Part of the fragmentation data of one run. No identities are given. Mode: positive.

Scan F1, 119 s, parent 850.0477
HIGH (30-100%): 807.9991
MID (10-30%): 850.0543,809.0146,675.9873
LOW (0-10%): 693.9922,583.9736,564.0546,523.9501,471.9494,431.9472,317.9365,299.9326,289.9317,256.9640,246.9209,245.9410,243.9380,183.9574

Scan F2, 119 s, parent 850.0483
HIGH (30-100%): 808.0010
MID (10-30%): 850.0452,809.0087
LOW (0-10%): 809.9859,695.9766,675.9819,655.9650,563.9615,460.9850,359.9472,358.9310,266.9411,248.9145,246.9238,245.9345,243.9393,233.9788,228.9123

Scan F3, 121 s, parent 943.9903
HIGH (30-100%): 943.9817
MID (10-30%): 447.8516,254.9679,133.9839
LOW (0-10%): 941.0021,778.9166,727.3067,695.7801,642.9587,625.0068,566.0370,558.8975,522.0546,472.9226,465.8983,437.0040,396.7667,383.1540

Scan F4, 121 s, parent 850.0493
HIGH (30-100%): 808.0010
MID (10-30%): 809.0093,675.9806
LOW (0-10%): 850.0437,810.0104,693.9888,565.9796,563.9645,449.9682,368.9882,339.9412,299.9243,254.9679,246.9229,245.9405,212.9176,185.9523,173.9904

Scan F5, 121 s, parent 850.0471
HIGH (30-100%): 808.0017
MID (10-30%): 850.0469,809.0068
LOW (0-10%): 810.0161,695.9751,676.9814,675.9801,563.9636,523.9554,501.0083,413.9308,248.9040,247.9321,245.9360,234.9632,228.9130,212.9163,173.9933

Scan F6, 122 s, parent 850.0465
HIGH (30-100%): 808.0002
MID (10-30%): 850.0439,809.0020
LOW (0-10%): 810.0067,790.9752,693.9885,676.9850,675.9778,635.9639,563.9648,543.9623,451.9756,388.9799,319.9367,248.9172,245.9350,228.9090,227.9215

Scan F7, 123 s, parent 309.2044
HIGH (30-100%): 309.2040
MID (10-30%): 282.9844,191.0209,107.0493
LOW (0-10%): 285.0849,252.9563,237.0762,233.9505,211.0482,209.0228,193.0800,173.0780,165.0215,155.9552,136.9936,114.0924,111.0393,101.0647

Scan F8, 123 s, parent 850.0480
HIGH (30-100%): 808.0002
MID (10-30%): 850.0521,809.0041
LOW (0-10%): 694.0126,675.9786,563.9646,543.9592,317.9384,254.9665,248.9168,246.9258,245.9337,244.9259,243.9428,236.9623,212.9152,201.9639,175.9881

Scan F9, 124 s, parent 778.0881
HIGH (30-100%): 736.0388,693.9885
MID (10-30%): 695.0001,561.9755,245.9368
LOW (0-10%): 737.0543,560.4521,533.8834,521.9559,497.3679,468.0211,455.8366,347.9958,308.0208,284.9962,249.9037,243.9428,182.9714

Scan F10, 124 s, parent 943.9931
HIGH (30-100%): 943.9886
MID (10-30%): 888.3276,780.6128,260.8400
LOW (0-10%): 940.9365,810.8835,708.9288,700.8158,509.9435,496.9540,357.8139,344.9203,342.8842,341.9312,317.8278,162.9158,161.0156,80.9454

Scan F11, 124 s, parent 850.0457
HIGH (30-100%): 807.9994
MID (10-30%): 809.0018,675.9821,245.9346
LOW (0-10%): 850.0539,656.0035,583.9712,563.9639,543.9745,339.9459,337.9386,299.9294,248.9160,246.9208,227.9587,227.9309,212.9140,183.9524

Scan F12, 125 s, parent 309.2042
HIGH (30-100%): 309.2050
MID (10-30%): 307.2047,252.9407,228.2071
LOW (0-10%): 287.0527,287.0078,286.9830,265.0018,209.1891,191.0392,153.0482,143.0229,115.0735,99.0811

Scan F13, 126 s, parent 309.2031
HIGH (30-100%): 309.2046
MID (10-30%): 305.0590,223.1355,189.0611,173.9662,134.1012,85.1022
LOW (0-10%): 287.0996,283.1658,267.9486,251.1263,225.1561,224.0376,208.0671,205.0327,173.0171,168.9241,153.0044

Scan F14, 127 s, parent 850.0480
HIGH (30-100%): 808.0014
MID (10-30%): 850.0500,809.0081
LOW (0-10%): 810.0043,693.9922,675.9830,563.9689,451.9541,339.9461,317.9431,297.9350,248.9143,246.9292,245.9354,243.9376,236.9607,234.9626,185.9495

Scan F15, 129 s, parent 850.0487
HIGH (30-100%): 808.0015
MID (10-30%): 850.0428,809.0048,675.9786
LOW (0-10%): 810.0114,807.9152,563.9647,329.9778,319.9391,297.9380,248.9154,246.9226,245.9382,243.9400,234.9618,232.9205,228.9097,212.9143

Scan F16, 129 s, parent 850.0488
HIGH (30-100%): 807.9993
MID (10-30%): 850.0480,809.0021,675.9811
LOW (0-10%): 808.9207,655.9734,583.9681,523.9587,451.9605,299.9310,297.9335,268.9285,247.9317,246.9251,245.9368,243.9418,232.9248,212.9163

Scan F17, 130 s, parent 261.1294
HIGH (30-100%): 261.1288
LOW (0-10%): 251.1118,250.0304,242.1977,237.0639,224.1618,214.9934,212.9547,204.1474,204.0332,201.1329,193.0037,183.1024,179.1792,165.1299,125.0928,113.0599,111.1167

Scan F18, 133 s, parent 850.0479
HIGH (30-100%): 808.0010
MID (10-30%): 850.0471,809.0052
LOW (0-10%): 693.9899,676.9767,675.9902,655.9755,543.9768,431.9543,359.9444,320.9145,319.9376,317.9371,248.9171,247.9340,246.9194,245.9399,212.9216

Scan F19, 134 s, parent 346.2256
HIGH (30-100%): 346.2221,102.0914
MID (10-30%): 204.0618,199.1054,177.1136,150.9240,129.0544,103.0931,89.0608
LOW (0-10%): 344.1689,324.9717,283.2608,239.0940,201.1196,199.1747,145.0499,145.0165,111.1145

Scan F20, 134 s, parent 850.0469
HIGH (30-100%): 808.0012
MID (10-30%): 808.9960,675.9778
LOW (0-10%): 850.0460,695.9912,693.9862,676.9841,563.9699,523.9500,388.9944,329.9897,299.9224,297.9316,247.9323,246.9190,245.9356,243.9393,183.9572

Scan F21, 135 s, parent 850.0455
HIGH (30-100%): 808.0020
MID (10-30%): 850.0494,809.0035,675.9845
LOW (0-10%): 655.9724,583.9836,563.9825,543.9598,359.9433,319.9314,299.9299,247.9349,245.9399,243.9415,234.9628,227.9258,212.9183,183.9521

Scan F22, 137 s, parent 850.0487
HIGH (30-100%): 807.9985
MID (10-30%): 850.0463,808.9981,245.9378
LOW (0-10%): 675.9807,563.9691,543.9550,431.9507,317.9411,299.9391,254.9719,248.9236,246.9207,237.9470,227.9248,212.9153,185.9502,175.9882

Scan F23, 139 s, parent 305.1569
HIGH (30-100%): 305.1607,111.1174
MID (10-30%): 199.1687
LOW (0-10%): 303.1806,289.0991,285.8787,268.1048,263.1057,253.1017,247.0780,227.2031,222.0246,209.0782,209.0511,207.0491,197.9648,189.0448,113.0582

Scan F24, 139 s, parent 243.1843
HIGH (30-100%): 243.1839,102.0910
MID (10-30%): 123.1167
LOW (0-10%): 226.1895,209.1538,207.1441,197.9173,193.1362,185.1761,184.1641,128.1067,124.1210,114.0669,103.0938,95.0768,86.0943,84.0810,81.0683

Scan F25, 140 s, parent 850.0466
HIGH (30-100%): 807.9988
MID (10-30%): 850.0463,809.0049
LOW (0-10%): 675.9748,655.9659,451.9501,431.9464,319.9367,248.9188,247.9375,246.9210,245.9379,244.9286,243.9385,236.9602,235.9745,227.9324,216.9557

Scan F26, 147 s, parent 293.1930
HIGH (30-100%): 293.1932,202.1071,193.1385,123.1135
MID (10-30%): 251.8927,248.0017,236.1443,213.0076,206.1395,151.0430,145.0494,133.9792,114.0567,107.0692,102.0913
LOW (0-10%): 209.0868,203.1099,196.0847

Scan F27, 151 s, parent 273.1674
HIGH (30-100%): 273.1705
MID (10-30%): 271.1455,243.1391,86.0958,83.0830
LOW (0-10%): 256.2329,249.0034,245.0768,244.0950,231.0294,193.1410,188.9651,173.0040,159.1196,145.0530,145.0010,139.1454,133.0636

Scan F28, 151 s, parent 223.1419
HIGH (30-100%): 223.1422
MID (10-30%): 208.0779,191.0052,174.9902,135.0437,95.0880
LOW (0-10%): 209.0139,208.2480,207.9059,201.1013,183.0394,177.0530,161.0791,153.0941,149.0198,124.0741,113.0720,105.0466

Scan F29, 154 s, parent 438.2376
HIGH (30-100%): 438.2401
MID (10-30%): 249.1195,219.1158,203.0690,177.0983,147.0415,123.1223,97.0650,84.0781
LOW (0-10%): 435.2895,403.1467,285.1641,254.9690,210.1876,171.1465,166.0822,145.0519,102.0902

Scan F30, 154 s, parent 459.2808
HIGH (30-100%): 133.0853,89.0595
MID (10-30%): 246.1302,221.1404,177.1111,86.0947
LOW (0-10%): 459.2784,427.1887,371.2281,327.1986,307.0099,222.1565,195.1232,178.1151,145.0500,133.9703,105.0347,102.0926

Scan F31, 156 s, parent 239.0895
HIGH (30-100%): 239.0911
MID (10-30%): 163.0757,105.0337
LOW (0-10%): 237.1111,235.2620,212.9679,210.0416,207.0972,172.9994,168.0898,166.0374,163.0271,137.0593,123.1172,123.0783,121.8565,89.0584,83.0843

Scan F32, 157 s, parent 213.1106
HIGH (30-100%): 213.1087
MID (10-30%): 200.0297,181.0280,179.1482,148.0368,99.9858,91.0569
LOW (0-10%): 194.1643,171.0320,162.0063,137.0952,121.1007,107.0835

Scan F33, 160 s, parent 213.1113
HIGH (30-100%): 213.1094
LOW (0-10%): 208.0605,206.9815,195.1216,179.1405,169.0922,168.0189,164.1230,139.0420,97.0421,93.0703,89.0645

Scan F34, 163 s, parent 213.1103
HIGH (30-100%): 213.1103
MID (10-30%): 210.0931,209.0073,205.0413,195.1018,194.0894,188.9648,180.0391,179.1047,173.0065,165.1256,137.1289,129.0500,107.0873,102.9572,84.9587
LOW (0-10%): 150.0660,101.0480

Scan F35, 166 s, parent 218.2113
HIGH (30-100%): 218.2138
MID (10-30%): 106.0885
LOW (0-10%): 209.1068,200.2004,191.0196,177.9822,175.1081,170.0789,135.1144,124.0842,123.0786,115.0526,112.9953,95.0125,88.0734,87.0436,86.0946,80.9179

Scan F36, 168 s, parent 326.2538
HIGH (30-100%): 145.0479,117.0906
MID (10-30%): 326.2577,309.2229,285.2802,251.1925,250.1485,243.1458,213.0769,203.1043,198.8002,197.0693,175.1362,165.1311,123.1196,121.1012
LOW (0-10%): 196.0880,115.0747

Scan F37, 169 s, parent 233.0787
HIGH (30-100%): 233.0796,216.1144,186.1834,173.0849,143.0730,83.0474
MID (10-30%): 215.1219,207.0578,200.0367,199.1057,197.1141,181.1590,162.1280,151.1157,141.0538,123.0451,118.0006,88.0713

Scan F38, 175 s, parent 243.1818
HIGH (30-100%): 183.1493,156.1429
MID (10-30%): 226.1824,185.1462,184.1488,157.1438,113.0581
LOW (0-10%): 197.1451,174.9880,173.0311,158.0085,152.1474,149.1313,128.0767,109.1016,98.0690,95.0150,83.0822

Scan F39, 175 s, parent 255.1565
HIGH (30-100%): 255.1588
MID (10-30%): 158.0768,102.0920,97.0632
LOW (0-10%): 243.0195,237.2360,237.1519,224.0325,219.1707,207.0997,188.0807,185.1177,142.0698,139.0710,135.0410,123.1228,109.1001,94.0724

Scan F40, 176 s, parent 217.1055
HIGH (30-100%): 206.0876,199.1677,183.0985,181.1229,172.1118,171.1397,168.9745,163.1463,163.0325,155.0732,149.0174,139.0037,125.0989,102.0223,95.0838
MID (10-30%): 212.9487,179.0125,100.0739

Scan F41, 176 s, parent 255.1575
HIGH (30-100%): 255.1567
MID (10-30%): 81.0666
LOW (0-10%): 219.1354,213.1046,196.1475,195.1387,194.1144,193.0707,187.1321,179.1060,177.1640,149.1372,144.9596,141.0881,125.0976,109.0646,91.0515,83.0839

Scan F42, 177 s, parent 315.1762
HIGH (30-100%): 315.1761
MID (10-30%): 313.1644,288.0760,281.1750,263.1620,235.1753,171.0852,166.0760,160.1267,143.0872,141.0975,135.1172,119.0863,109.0644
LOW (0-10%): 266.1824,259.0492,109.1004,91.0547

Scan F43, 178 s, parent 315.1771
HIGH (30-100%): 315.1796,313.3240,263.1692
MID (10-30%): 313.1535,281.1720,259.0054,219.1626,171.1201,158.7982,151.1541,149.0716,143.0439,141.0899,126.0486,123.0810,120.0909,97.1000,81.0677

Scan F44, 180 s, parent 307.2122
HIGH (30-100%): 307.2130,239.1117,223.1196,171.0156,155.0203,153.0035,137.0086
MID (10-30%): 305.1371,271.1333,263.1775,240.1160,221.0987,172.0152,138.0090,120.0842,101.0586,100.0832
LOW (0-10%): 121.0132

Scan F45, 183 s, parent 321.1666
HIGH (30-100%): 321.1669
LOW (0-10%): 319.2907,319.1920,319.1555,319.1071,303.1185,223.2144,223.1117,207.0539,201.0652,194.0825,176.0619,162.0171,159.1187,146.0658,105.0348,87.0443,86.0962

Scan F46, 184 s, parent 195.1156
HIGH (30-100%): 195.1145
MID (10-30%): 153.0643,141.0865,121.0430,111.0195,89.0591,76.9708
LOW (0-10%): 175.0243,149.1367,117.0888,83.0456

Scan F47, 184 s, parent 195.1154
HIGH (30-100%): 195.1168
MID (10-30%): 136.9318
LOW (0-10%): 190.0479,163.0462,157.1063,154.1245,139.0699,135.0430

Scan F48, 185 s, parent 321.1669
HIGH (30-100%): 321.1680
LOW (0-10%): 319.2715,319.1597,282.0387,278.0356,255.1776,241.1185,238.2994,231.1513,227.0685,215.1333,213.9665,190.9515,172.9421,136.9230,123.1125,109.1023,91.0565

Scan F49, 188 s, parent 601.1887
HIGH (30-100%): 601.1932
MID (10-30%): 347.1143
LOW (0-10%): 599.3464,479.2296,439.3958,383.3109,365.1197,303.1425,299.1404,291.1252,255.1541,233.0809,198.0943,166.0921,151.0794,129.0516,121.0840,89.0596

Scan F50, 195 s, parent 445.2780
HIGH (30-100%): 445.2763
LOW (0-10%): 443.3293,385.0871,384.2382,344.2245,328.1877,325.1587,323.1781,312.3614,261.1103,237.0717,222.9291,221.1394,193.0526,173.0738,127.0749,119.0817,117.0889

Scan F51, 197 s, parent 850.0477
HIGH (30-100%): 808.0033
MID (10-30%): 850.0422,809.0058,675.9788
LOW (0-10%): 809.9952,693.9746,563.9645,348.9700,320.9267,319.9371,299.9289,248.9167,247.9358,246.9212,245.9397,234.9718,212.9169,87.0422

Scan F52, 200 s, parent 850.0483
HIGH (30-100%): 807.9993
MID (10-30%): 850.0437,808.9996
LOW (0-10%): 810.0248,809.9815,695.9912,675.9807,563.9653,541.9554,431.9486,264.9349,263.9596,248.9186,246.9249,245.9359,243.9402,232.9212,175.9868

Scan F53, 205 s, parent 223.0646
HIGH (30-100%): 223.0643
MID (10-30%): 209.0103,207.0297,191.0035,169.0355,151.0242
LOW (0-10%): 212.0055,205.1536,194.9972,191.9957,190.0819,189.9880,182.9961,163.9660,157.1058,135.0823,127.0060,91.0740

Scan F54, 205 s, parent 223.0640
HIGH (30-100%): 223.0626,209.0107,207.0296
MID (10-30%): 209.0362,208.0264,207.1679,198.9946,191.0009,189.0257,172.0163,149.0262,137.0120
LOW (0-10%): 196.9789,180.9814,178.1273,139.1105,124.1090,115.8736

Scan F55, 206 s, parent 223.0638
HIGH (30-100%): 223.0650,209.0119
MID (10-30%): 215.0046,211.0118,208.0318,208.0098,207.1572,198.9909,193.0797,179.1270,175.9811,165.1245,155.0264,149.0998,131.1065,111.1189,109.0731,77.0378

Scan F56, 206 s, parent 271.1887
HIGH (30-100%): 271.1890,255.1595
MID (10-30%): 253.1754,195.1407
LOW (0-10%): 247.9669,215.0497,214.0279,184.9271,175.1051,175.0866,154.1660,145.0163,129.0703,119.0909,109.1000,97.0618,91.0558,87.0764

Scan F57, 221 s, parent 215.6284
HIGH (30-100%): 204.1190
MID (10-30%): 196.1146,195.1185,191.0728,167.0343,143.0021,138.9086,92.0151
LOW (0-10%): 214.0829,193.0657,178.9984,173.0441,151.1264,145.1088,131.9744,128.0598,95.0852,79.0609

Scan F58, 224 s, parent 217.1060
HIGH (30-100%): 217.1052
MID (10-30%): 191.0305,109.0631
LOW (0-10%): 204.1399,199.1686,191.1364,174.0529,111.1177

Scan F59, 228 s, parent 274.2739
HIGH (30-100%): 274.2765
MID (10-30%): 255.2468,88.0753
LOW (0-10%): 256.2614,239.1533,205.0363,185.0097,182.0194,181.0515,164.0456,153.1151,152.9518,149.1350,136.0087,131.1241,126.0849,105.0336,97.0653

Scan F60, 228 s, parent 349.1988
HIGH (30-100%): 349.2019
MID (10-30%): 252.9960,98.9842
LOW (0-10%): 347.1867,342.9968,333.0726,329.1364,315.1652,284.0845,278.0502,272.9807,225.0682,205.0666,193.1247,177.1280,138.1027,99.9898,98.9572

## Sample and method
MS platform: maXis
Study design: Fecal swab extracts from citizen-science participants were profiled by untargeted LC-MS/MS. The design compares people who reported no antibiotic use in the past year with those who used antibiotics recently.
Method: RP C18 LC-MS/MS positive, maXis qTOF
Run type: blank
Title: AMG 500 antibiotics 09222016
Repository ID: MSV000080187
